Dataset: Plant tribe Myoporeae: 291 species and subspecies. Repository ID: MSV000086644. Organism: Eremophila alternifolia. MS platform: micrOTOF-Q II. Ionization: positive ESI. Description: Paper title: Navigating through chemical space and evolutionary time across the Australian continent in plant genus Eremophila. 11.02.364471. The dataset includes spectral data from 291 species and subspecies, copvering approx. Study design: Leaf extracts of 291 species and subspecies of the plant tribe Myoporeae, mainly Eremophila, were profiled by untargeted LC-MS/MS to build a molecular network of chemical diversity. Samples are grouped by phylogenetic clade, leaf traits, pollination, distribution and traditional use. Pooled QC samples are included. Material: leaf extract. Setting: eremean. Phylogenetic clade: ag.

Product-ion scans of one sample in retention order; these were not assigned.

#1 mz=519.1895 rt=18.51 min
|Product m/z|RA [%]|
|:---|:---|
|107.0866|3|
|109.0630|3|
|147.1187|5|
|165.1269|29|
|166.1277|4|
|169.1011|3|
|209.1481|6|
|271.0644|12|
|283.0549|8|
|311.0505|28|
|311.1586|3|
|312.0536|5|
|337.0710|7|
|355.0816|17|
|473.2029|4|
|474.1961|3|
|491.2006|12|
|492.2259|4|
|501.1944|20|
|502.1910|10|
|502.2704|4|
|519.1967|100|

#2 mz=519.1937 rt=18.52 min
|Product m/z|RA [%]|
|:---|:---|
|81.0684|4|
|137.1336|3|
|147.1184|4|
|165.1290|27|
|166.1285|6|
|209.1550|3|
|271.0615|9|
|283.0609|7|
|311.0558|24|
|311.1336|4|
|312.0588|6|
|337.0694|5|
|355.0829|10|
|356.0691|3|
|473.1958|9|
|474.1999|6|
|491.2206|9|
|492.2105|5|
|501.1913|21|
|502.2104|7|
|503.2078|4|
|519.1991|100|

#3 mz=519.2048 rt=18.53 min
|Product m/z|RA [%]|
|:---|:---|
|131.0460|4|
|137.1359|6|
|147.1193|4|
|165.1297|39|
|166.1293|6|
|271.0607|15|
|283.0565|13|
|302.1391|5|
|311.0521|32|
|312.0809|4|
|337.0737|13|
|355.0760|19|
|356.0839|5|
|357.0662|4|
|473.1873|8|
|474.1837|5|
|491.2032|11|
|492.2178|4|
|492.2656|6|
|501.1992|21|
|502.1895|10|
|519.2020|100|

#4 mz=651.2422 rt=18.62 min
|Product m/z|RA [%]|
|:---|:---|
|77.0389|4|
|103.0536|9|
|131.0488|100|
|132.0490|14|
|137.1294|7|
|165.1293|5|
|183.1318|4|
|383.1457|5|
|401.1606|48|
|402.1598|13|
|503.2194|4|
|651.2490|4|

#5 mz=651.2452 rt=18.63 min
|Product m/z|RA [%]|
|:---|:---|
|103.0567|6|
|131.0491|100|
|132.0534|10|
|137.1296|5|
|383.1461|5|
|401.1587|70|
|401.2927|4|
|402.1608|20|
|403.1596|6|
|503.2019|7|
|531.1862|4|
|531.2512|4|

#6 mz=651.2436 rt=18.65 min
|Product m/z|RA [%]|
|:---|:---|
|103.0515|8|
|131.0483|100|
|132.0531|5|
|219.0315|5|
|279.2471|4|
|383.1455|4|
|401.1560|48|
|401.2816|8|
|402.1530|24|
|402.1977|12|

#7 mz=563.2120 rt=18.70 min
|Product m/z|RA [%]|
|:---|:---|
|79.0603|1|
|105.0649|1|
|107.0886|2|
|109.0651|2|
|137.1320|2|
|147.1172|6|
|165.1276|100|
|166.1298|14|
|249.1448|1|
|295.0580|11|
|296.0684|1|
|313.0593|1|
|321.0650|1|
|355.0795|3|
|381.1026|1|
|399.1105|2|
|485.1888|1|
|517.2273|1|
|518.2194|1|
|545.2261|2|
|547.2223|1|
|563.2159|6|

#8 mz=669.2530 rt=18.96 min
|Product m/z|RA [%]|
|:---|:---|
|103.0560|14|
|131.0492|100|
|132.0500|10|
|137.1313|19|
|163.1197|6|
|165.1292|12|
|183.1380|10|
|184.1549|8|
|219.0228|6|
|295.0634|6|
|401.1508|12|
|402.1542|5|
|470.1088|6|

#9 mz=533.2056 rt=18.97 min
|Product m/z|RA [%]|
|:---|:---|
|105.0713|18|
|137.1307|22|
|147.1188|22|
|163.1148|17|
|165.1269|100|
|235.1872|16|
|249.1478|16|
|279.0511|29|
|285.0774|27|
|297.0732|19|
|325.0733|73|
|326.0682|25|
|341.0984|17|
|351.0752|18|
|369.1013|33|
|370.1052|17|
|488.2097|17|
|505.2179|46|
|505.2837|20|
|506.2238|16|
|515.1989|71|
|516.2215|25|

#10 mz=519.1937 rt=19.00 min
|Product m/z|RA [%]|
|:---|:---|
|81.0697|6|
|107.0856|9|
|109.0597|4|
|119.0900|5|
|137.1299|11|
|147.1159|10|
|165.1271|100|
|166.1281|20|
|167.1490|5|
|283.0651|5|
|311.0535|4|
|312.0948|5|
|338.1164|4|
|347.0626|4|
|473.2534|5|
|501.2077|7|

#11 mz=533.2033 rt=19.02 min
|Product m/z|RA [%]|
|:---|:---|
|85.0718|6|
|107.0870|10|
|123.1195|6|
|147.1253|11|
|165.1277|100|
|166.1288|9|
|209.1498|7|
|285.0715|24|
|297.0736|20|
|298.0848|6|
|309.0642|6|
|325.0689|30|
|326.0782|10|
|351.0858|17|
|369.0909|26|
|370.0917|9|
|487.2029|8|
|505.2256|19|
|506.2400|7|
|515.2039|36|
|516.2040|11|
|517.2103|9|

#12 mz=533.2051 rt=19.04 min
|Product m/z|RA [%]|
|:---|:---|
|137.1296|6|
|147.1157|11|
|165.1280|100|
|166.1342|8|
|208.1927|5|
|209.1102|5|
|231.1400|6|
|285.0769|9|
|286.0686|5|
|297.1046|7|
|325.0706|27|
|326.0715|7|
|351.0889|12|
|369.0968|18|
|370.0959|7|
|487.2244|7|
|488.2125|6|
|489.2060|7|
|505.2192|25|
|506.2220|15|
|515.2044|31|
|516.2236|8|

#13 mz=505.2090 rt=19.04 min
|Product m/z|RA [%]|
|:---|:---|
|81.0695|5|
|107.0833|8|
|108.0844|4|
|137.1310|6|
|147.1168|9|
|165.1268|100|
|166.1309|20|
|167.1335|4|
|255.1539|4|
|297.0720|16|
|300.9803|4|

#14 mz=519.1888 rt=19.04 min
|Product m/z|RA [%]|
|:---|:---|
|79.0509|2|
|81.0679|2|
|105.0727|3|
|107.0851|7|
|109.0630|2|
|119.0844|3|
|121.0987|2|
|137.1309|3|
|147.1177|14|
|163.1064|2|
|165.1270|100|
|165.2068|2|
|166.1297|17|
|203.1653|2|
|204.1893|1|
|271.0562|1|
|311.0520|5|
|335.0569|2|
|337.0691|2|
|473.1874|2|
|483.2458|2|
|501.2014|3|

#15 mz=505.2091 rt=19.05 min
|Product m/z|RA [%]|
|:---|:---|
|81.0681|4|
|105.0715|5|
|122.0620|4|
|147.1124|16|
|165.1264|100|
|166.1266|13|
|203.1783|4|
|219.1349|4|
|297.0709|14|
|315.1094|4|
|429.7037|5|
|487.4984|5|

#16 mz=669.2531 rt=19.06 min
|Product m/z|RA [%]|
|:---|:---|
|81.0687|6|
|103.0525|12|
|131.0488|100|
|132.0528|8|
|137.1350|28|
|165.1243|22|
|183.1387|18|
|321.0732|6|
|469.1751|5|
|485.1889|6|
|633.2415|6|
|651.2584|9|
|652.2571|6|

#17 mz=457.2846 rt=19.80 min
|Product m/z|RA [%]|
|:---|:---|
|69.0502|5|
|107.0860|6|
|109.0610|5|
|147.1163|19|
|165.1287|100|
|166.1314|23|
|336.7453|4|
|441.3551|4|

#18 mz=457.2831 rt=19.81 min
|Product m/z|RA [%]|
|:---|:---|
|79.0632|3|
|81.0748|5|
|105.0662|4|
|107.0843|15|
|109.0642|5|
|123.0760|3|
|137.1328|6|
|147.1179|9|
|165.1276|100|
|165.2001|6|
|166.1311|16|
|244.0922|3|
|245.0864|4|
|245.1711|3|
|299.1924|3|
|416.2792|4|
|439.2766|3|

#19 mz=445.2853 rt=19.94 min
|Product m/z|RA [%]|
|:---|:---|
|119.0471|6|
|131.0478|31|
|147.0432|100|
|148.0469|13|
|263.1678|4|
|270.1828|4|

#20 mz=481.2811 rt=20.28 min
|Product m/z|RA [%]|
|:---|:---|
|81.0685|5|
|105.0731|8|
|107.0824|10|
|147.1212|7|
|165.1280|100|
|166.1266|13|
|207.1664|5|
|215.0177|5|
|297.1606|4|
|298.1656|5|
|315.1615|5|
|315.2737|6|
|340.2899|5|

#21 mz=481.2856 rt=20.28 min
|Product m/z|RA [%]|
|:---|:---|
|105.0675|5|
|107.0893|14|
|121.0992|7|
|137.1309|9|
|147.1174|21|
|165.1271|100|
|166.1311|17|
|203.1756|4|
|215.0432|5|
|250.9992|5|
|259.1250|6|
|315.1461|7|
|315.1863|7|
|365.2732|4|
|403.2496|4|
|445.3144|5|
|446.3364|5|
|465.2918|5|

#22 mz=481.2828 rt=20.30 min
|Product m/z|RA [%]|
|:---|:---|
|81.0686|3|
|95.0829|3|
|105.0707|5|
|107.0835|5|
|109.0653|4|
|137.1275|5|
|147.1145|12|
|148.1289|4|
|151.0381|3|
|165.1275|100|
|166.1282|13|
|215.0669|3|
|255.0869|3|
|269.0843|3|
|293.2320|3|
|297.1429|5|
|299.1650|4|
|310.2822|3|
|315.1687|4|
|316.1592|4|
|325.1434|8|
|445.2616|3|

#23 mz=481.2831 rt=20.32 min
|Product m/z|RA [%]|
|:---|:---|
|81.0684|2|
|85.0647|2|
|94.0665|2|
|107.0848|8|
|109.0627|2|
|123.1148|3|
|137.1303|4|
|147.1160|12|
|148.1172|2|
|149.0232|2|
|165.0811|2|
|165.1271|100|
|166.1319|11|
|249.1368|2|
|269.0867|2|
|269.1420|2|
|297.1480|3|
|315.1793|3|
|325.1415|6|
|407.2398|2|
|435.2828|2|
|445.2865|2|

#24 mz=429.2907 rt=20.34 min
|Product m/z|RA [%]|
|:---|:---|
|105.0774|6|
|107.0838|10|
|131.0416|5|
|147.1245|5|
|148.1201|7|
|165.1267|100|
|166.1299|12|
|167.1377|5|
|221.1540|4|
|237.1190|5|
|245.1547|7|
|273.1451|13|
|273.9157|4|
|301.2116|4|
|335.2452|4|
|411.2769|6|

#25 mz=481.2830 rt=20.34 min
|Product m/z|RA [%]|
|:---|:---|
|81.0694|2|
|105.0687|3|
|107.0844|6|
|147.1186|12|
|165.1279|100|
|166.1318|14|
|167.1357|3|
|215.0300|2|
|288.1741|3|
|315.1627|3|
|343.1570|2|
|365.1848|2|
|397.2632|2|
|445.2711|3|
|463.2779|2|

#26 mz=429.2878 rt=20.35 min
|Product m/z|RA [%]|
|:---|:---|
|83.1008|5|
|107.0837|12|
|109.0667|6|
|121.1022|5|
|147.1138|17|
|165.1284|100|
|166.1327|15|
|245.1548|7|
|273.1504|19|
|274.1511|4|
|411.2879|6|
|412.2932|5|

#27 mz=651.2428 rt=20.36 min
|Product m/z|RA [%]|
|:---|:---|
|107.0835|7|
|109.0784|5|
|131.0494|72|
|132.0493|16|
|165.1279|100|
|166.1279|11|
|249.1956|7|
|295.0496|13|
|443.1019|8|

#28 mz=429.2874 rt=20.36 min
|Product m/z|RA [%]|
|:---|:---|
|95.0898|4|
|105.0714|7|
|107.0867|4|
|109.0993|4|
|147.1180|12|
|165.1264|100|
|166.1288|10|
|167.1363|5|
|245.1697|11|
|273.1490|10|

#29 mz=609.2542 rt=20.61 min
|Product m/z|RA [%]|
|:---|:---|
|559.2434|40|
|591.2623|100|
|592.2620|58|
|592.3463|35|

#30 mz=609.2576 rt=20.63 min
|Product m/z|RA [%]|
|:---|:---|
|107.0969|3|
|310.2411|2|
|423.2368|3|
|559.2295|3|
|577.2485|2|
|591.2495|10|
|592.2446|8|
|609.2665|100|
